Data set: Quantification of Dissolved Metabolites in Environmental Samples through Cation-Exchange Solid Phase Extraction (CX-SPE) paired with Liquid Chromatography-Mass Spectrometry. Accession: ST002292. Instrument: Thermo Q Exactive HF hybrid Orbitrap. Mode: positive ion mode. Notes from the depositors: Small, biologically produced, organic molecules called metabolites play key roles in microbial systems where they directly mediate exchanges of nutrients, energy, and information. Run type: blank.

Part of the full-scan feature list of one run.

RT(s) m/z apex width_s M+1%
40 105.045 1.2e5 7 -
42 111.092 2.1e5 22 -
45 368.099 5.6e5 80 -
46 104.071 3.2e5 24 -
53 130.159 2.3e5 11 -
53 213.094 1.2e5 10 -
54 96.064 1.2e5 65 -
65 111.092 2.0e5 10 -
66 429.016 1.6e5 76 -
77 445.165 4.6e5 103 17
77 411.989 1.8e5 76 -
78 91.030 2.8e5 22 -
83 336.196 6.5e5 8 24
83 721.508 2.1e5 8 45
86 386.153 1.7e5 7 20
87 328.100 1.5e6 8 18
87 169.086 1.8e5 7 -
89 283.133 3.2e5 8 24
89 265.122 2.6e5 7 22
89 328.191 2.3e5 7 22
89 237.128 2.0e5 7 18
89 432.238 1.5e5 16 19
89 105.045 1.3e5 44 -
90 280.133 9.3e5 7 19
90 473.265 3.2e5 14 29
90 93.022 2.6e5 147 -
90 227.103 1.6e5 7 -
90 341.219 1.4e5 6 -
90 415.212 1.3e5 18 24
90 460.270 1.2e5 15 29
90 313.212 1.2e5 6 -
91 255.159 6.1e5 7 13
91 300.217 4.5e5 7 15
91 272.186 3.9e5 7 16
93 237.091 4.2e5 7 14
93 255.102 2.5e5 7 16
93 300.069 6.3e6 7 18
93 358.122 4.5e5 7 21
95 269.154 1.3e5 13 18
96 130.159 2.7e5 103 -
96 163.075 2.6e5 11 14
96 239.128 1.8e5 10 -
96 101.060 1.4e5 12 -
97 155.047 2.3e5 8 -
97 140.011 2.0e5 8 -
98 183.078 1.8e6 8 7
98 98.985 9.3e5 8 -
99 118.065 1.8e6 23 9
100 199.181 1.5e6 11 12
100 228.069 3.8e5 9 10
100 217.107 2.4e5 9 10
100 224.186 1.7e5 9 -
100 158.154 1.2e5 13 -
101 207.159 3.6e5 9 14
102 251.185 5.2e5 9 14
102 257.234 1.2e5 13 -
103 163.133 1.5e7 7 9
103 180.160 2.5e6 7 10
103 107.071 2.2e6 7 4
103 89.060 9.3e5 7 4
103 144.138 3.9e5 8 9
103 130.086 3.5e5 8 -
103 142.123 3.2e5 8 -
103 149.060 2.7e5 8 -
103 185.115 2.4e5 6 -
103 101.097 2.0e5 8 -
103 83.086 1.5e5 7 -
103 230.175 1.4e5 7 -
104 208.191 2.5e5 7 -
104 226.180 4.2e5 8 15
104 244.191 2.8e5 16 17
104 228.196 1.7e5 575 -
104 222.149 1.6e5 9 -
104 188.107 1.4e5 23 -
105 171.149 6.5e6 8 9
105 198.185 4.2e5 13 14
105 229.203 3.4e5 8 12
105 342.131 1.3e5 12 -
106 196.170 9.9e6 12 12
106 149.117 4.5e5 6 -
106 230.085 3.9e5 7 9
106 178.123 1.6e5 219 -
106 130.123 1.6e5 10 -
106 302.244 1.2e5 8 -
106 275.142 1.2e5 7 -
107 73.065 5.0e5 7 -
108 194.154 8.0e5 11 14
108 254.223 6.9e5 11 17
108 179.064 1.8e5 10 -
108 117.091 1.3e5 11 -
109 432.281 1.9e5 12 21
109 186.177 1.2e5 12 -
110 176.107 1.4e5 12 -
111 238.201 1.9e5 7 -
111 210.170 1.4e5 7 -
112 184.170 2.4e7 12 12
112 135.102 7.9e5 6 6
112 193.144 5.0e5 7 8
112 139.075 3.7e5 7 9
112 208.133 2.8e5 7 -
112 286.157 2.3e5 15 -
112 302.196 2.0e5 6 -
112 242.223 1.8e5 11 20
112 182.154 1.8e5 13 13
112 187.075 1.7e5 8 -
112 215.053 1.3e5 10 -
112 122.097 1.3e5 129 -
113 388.254 3.5e5 10 21
113 212.164 1.9e5 15 16
113 195.124 1.3e5 7 -
114 173.060 9.0e5 8 12
114 344.228 5.6e5 8 15
114 165.112 2.6e5 7 -
114 198.149 1.5e5 18 -
116 162.091 1.2e5 11 -
117 166.086 1.1e6 8 9
117 300.202 5.9e5 6 14
117 283.175 3.0e5 6 14
117 187.144 1.5e5 8 -
118 296.046 7.6e5 201 5
118 257.153 1.6e5 94 -
118 152.107 1.3e5 11 -
119 244.986 3.2e5 7 -
119 428.276 2.8e5 28 24
119 126.092 2.0e5 8 -
119 143.107 1.7e5 7 -
119 286.012 1.5e5 7 -
119 456.073 1.5e5 7 23
119 184.133 1.4e5 17 -
119 313.176 1.2e5 417 -
120 317.128 1.2e6 5 13
120 167.107 1.5e5 10 -
121 194.118 3.1e5 26 -
121 179.128 1.6e5 8 -
122 256.175 3.1e5 8 -
123 239.149 8.6e5 7 12
124 100.076 9.9e5 7 5
124 80.050 2.6e5 15 -
125 140.107 2.6e5 8 10
126 117.103 3.7e5 7 -
128 114.092 4.8e6 7 7
128 194.064 1.5e5 8 -
129 195.123 1.9e6 7 8
129 303.112 2.3e5 6 -
129 138.091 4.7e5 15 9
129 212.149 2.3e5 7 -
129 240.181 1.6e5 7 -
130 200.165 1.5e5 17 -
131 354.099 3.9e5 193 -
131 182.154 1.8e5 10 -
132 160.076 1.2e5 11 -
134 227.175 4.2e5 7 -
134 180.102 4.0e5 6 8
134 239.139 2.6e5 7 12
134 285.229 1.3e5 7 -
135 166.086 2.3e6 4 9
135 151.097 2.0e6 5 7
135 152.071 1.8e6 5 8
135 168.123 7.6e5 4 -
135 196.154 3.7e5 3 -
135 199.108 2.8e5 5 -
135 211.144 2.7e5 5 -
135 140.034 2.4e5 4 -
135 314.182 2.1e5 4 -
135 174.113 1.8e5 5 -
135 158.118 1.6e5 7 -
135 184.133 1.5e5 4 -
135 190.086 1.3e5 5 -
135 217.107 1.3e5 4 -
135 196.097 1.3e5 6 -
135 142.086 1.2e5 33 -
136 124.087 3.1e6 5 5
136 125.082 1.1e6 6 5
136 88.040 4.2e5 4 -
136 228.123 4.0e5 5 -
136 421.093 3.5e5 6 28
136 150.076 2.1e5 5 -
136 174.055 2.1e5 5 -
136 135.097 2.0e5 6 -
136 89.060 1.9e5 5 -
136 187.108 1.9e5 6 -
136 263.111 1.9e5 7 -
136 130.086 1.7e5 11 -
136 132.102 1.7e5 7 -
136 197.128 1.6e5 4 -
136 144.102 1.5e5 8 -
136 110.060 1.5e5 10 -
136 154.086 1.2e5 6 -
137 138.055 4.6e5 6 -
137 170.118 4.0e5 6 -
137 188.128 2.4e5 6 -
137 225.207 2.0e5 46 -
137 246.181 1.6e5 6 -
137 142.123 1.5e5 6 -
137 380.174 1.4e5 7 22
137 233.186 1.2e5 4 -
138 423.183 5.4e5 538 20
139 95.061 3.1e6 216 -
139 171.113 2.2e6 557 9
139 110.072 3.1e5 72 -
142 109.076 2.7e5 201 -
144 96.064 1.7e5 110 -
145 445.165 8.1e5 37 16
145 420.121 1.2e5 40 -
152 118.086 2.1e5 39 -
154 124.087 2.8e5 7 -
155 172.076 6.0e5 31 13
155 202.180 1.8e5 22 15
158 130.159 2.4e5 272 -
164 309.041 2.4e6 397 4
172 429.016 1.1e6 16 7
172 353.936 6.2e5 11 5
172 179.035 2.3e5 10 -
172 269.966 1.3e5 7 -
173 144.982 3.7e6 9 5
173 233.915 1.2e6 7 5
173 250.941 8.6e5 7 5
173 237.911 2.5e5 7 -
173 341.872 2.0e5 7 -
173 254.938 1.9e5 7 -
173 322.848 1.9e5 7 -
173 339.874 1.3e5 7 -
173 399.972 1.3e5 12 -
173 162.009 9.5e5 11 4
173 413.987 6.1e5 12 6
173 456.027 5.1e5 16 8
173 324.846 2.9e5 7 -
173 500.922 2.6e5 7 8
173 149.014 1.6e5 12 -
173 267.968 1.4e5 7 -
174 411.989 1.3e6 12 -
174 370.963 3.0e5 15 -
174 397.974 2.9e5 15 -
174 372.961 1.3e5 14 -
175 91.030 2.9e5 115 -
175 678.997 1.4e5 20 -
176 97.040 2.7e5 14 -
182 69.045 1.7e5 13 -
184 130.086 1.9e5 31 -
187 168.096 2.2e5 28 -
192 105.045 1.3e5 14 -
201 91.030 2.7e5 15 -
203 118.086 1.6e5 21 -
203 125.082 4.2e5 280 -
214 382.130 2.3e5 198 -
214 118.086 1.7e5 7 -
214 120.056 1.4e5 15 -
216 81.045 2.0e5 68 -
217 100.076 2.3e5 179 -
218 171.084 2.7e6 19 8
218 153.074 1.8e6 19 8
218 170.100 1.5e5 22 -
218 479.118 1.2e5 12 -
221 154.080 1.3e5 12 -
222 172.091 1.7e5 13 -
227 105.045 1.2e5 22 -
228 91.030 2.9e5 168 -
230 118.086 1.7e5 84 -
231 75.056 3.0e5 140 -
232 272.970 1.9e5 326 -
232 105.045 1.2e5 12 -
233 128.954 1.6e5 168 -
233 116.071 1.6e6 20 6
233 114.092 2.1e5 45 -
234 150.112 9.6e5 5 7
234 111.092 3.9e5 7 -
249 87.056 2.1e5 179 -
255 60.058 2.2e5 9 -
259 115.087 2.8e5 24 -
259 114.092 1.6e5 145 -
264 85.077 2.2e5 4 -
274 340.083 2.3e5 748 -
274 213.094 1.3e5 8 -
285 105.045 1.2e5 17 -
287 81.045 1.9e5 294 -
294 72.081 3.0e5 135 -
301 250.988 2.6e6 337 -
301 383.218 3.5e5 429 20
301 530.143 1.5e5 20 18
302 180.109 4.7e5 17 5
302 319.055 3.2e5 20 -
303 117.114 6.6e5 17 -
303 107.967 3.4e5 17 -
303 276.196 2.2e5 430 -
303 268.014 1.4e5 332 -
303 213.094 1.3e5 55 -
304 257.153 2.0e5 13 -
307 96.045 1.1e6 17 6
307 75.056 2.7e5 20 -
316 93.022 1.7e5 200 -
317 128.131 1.5e5 18 -
318 174.136 2.1e5 20 12
326 105.045 1.2e5 21 -
355 105.045 1.2e5 20 -
359 400.244 1.8e5 429 -
363 88.076 2.2e5 69 -
378 62.061 1.5e5 377 -
383 61.040 3.8e5 14 -
386 213.094 1.2e5 37 -
390 91.030 2.6e5 21 -
396 60.058 2.6e5 142 -
400 245.981 1.5e5 14 -
400 457.068 1.3e5 17 19
401 188.092 3.6e5 17 8
404 91.030 2.5e5 9 -
405 318.123 1.2e5 13 -
415 213.094 1.5e5 28 -
416 75.056 2.8e5 107 -
421 225.207 1.8e5 154 16
422 87.056 1.8e5 6 -
426 91.030 2.4e5 8 -
427 118.086 2.7e5 134 -
431 75.056 2.8e5 51 -
435 127.073 3.7e5 17 -
440 128.954 1.7e5 43 -
442 96.064 1.7e5 113 -
444 60.058 3.3e5 44 -
445 100.076 2.1e5 115 -
448 130.159 2.1e5 133 -
449 213.123 4.7e5 208 -
450 159.076 1.6e5 484 -
451 60.045 6.1e5 48 -
451 88.076 2.2e5 29 -
452 368.099 6.9e5 793 -
452 62.982 1.7e5 209 -
453 213.099 2.7e6 628 -
455 87.056 2.0e5 61 -
456 119.992 1.9e5 15 -
456 165.988 1.5e5 15 -
457 181.011 8.7e7 16 3
457 180.008 1.5e6 16 -
457 239.065 1.2e6 16 5
457 212.033 1.3e5 139 -
458 60.058 4.0e5 14 -
458 100.937 1.2e5 15 -
464 91.030 2.5e5 48 -
466 118.086 1.3e6 19 6
473 93.041 1.3e5 81 -
477 166.107 3.0e5 15 -
484 139.050 1.5e5 7 -
485 213.094 1.5e5 8 -
488 139.050 2.0e5 7 -
494 102.092 1.6e5 25 -
496 197.040 3.1e5 9 5
497 117.114 2.7e5 29 -
500 100.076 1.8e5 8 -
500 130.123 1.7e5 51 -
503 60.045 6.2e5 16 -
505 91.030 2.4e5 46 -
512 461.139 1.3e5 45 19
513 127.073 1.6e5 63 -
515 445.165 2.0e6 51 18
516 130.123 1.9e5 16 -
519 339.621 2.0e5 52 -
521 127.073 1.6e5 74 -
523 87.092 1.2e7 3 -
523 111.092 1.0e7 4 -
523 112.087 5.7e6 4 5
523 73.077 5.3e6 4 -
523 97.076 5.3e6 4 -
523 101.071 4.8e6 4 -
523 181.011 3.9e6 4 -
523 98.072 3.3e6 4 -
523 113.108 2.9e6 4 -
523 124.087 2.4e6 4 -
523 85.077 2.3e6 4 -
523 186.124 1.7e6 180 -
523 126.103 1.6e6 4 -
523 129.102 1.4e6 4 -
523 110.072 1.4e6 4 -
523 99.092 1.1e6 4 -
523 122.071 1.1e6 4 -
523 140.082 1.1e6 4 -
523 109.076 1.0e6 4 -
523 154.097 9.8e5 5 -
523 115.087 9.5e5 4 -
523 136.087 8.8e5 4 -
523 151.098 8.5e5 6 -
523 103.087 7.3e5 4 -
523 127.087 7.0e5 4 -
523 165.114 6.8e5 4 -
523 163.098 6.7e5 4 -
523 138.103 6.7e5 4 -
523 150.103 6.6e5 5 -
523 102.067 6.4e5 4 -
523 113.071 6.2e5 4 -
523 125.082 6.0e5 5 -
523 168.113 5.7e5 5 -
523 139.098 5.4e5 5 -
523 125.071 5.1e5 4 -
523 117.102 5.1e5 6 -
523 100.087 5.0e5 5 -
523 149.082 4.8e5 4 -
523 178.109 4.7e5 4 -
523 140.118 4.7e5 4 -
523 142.098 4.7e5 4 -
523 125.107 4.4e5 4 -
523 145.097 4.4e5 4 -
523 126.066 4.3e5 4 -
523 190.108 4.1e5 4 -
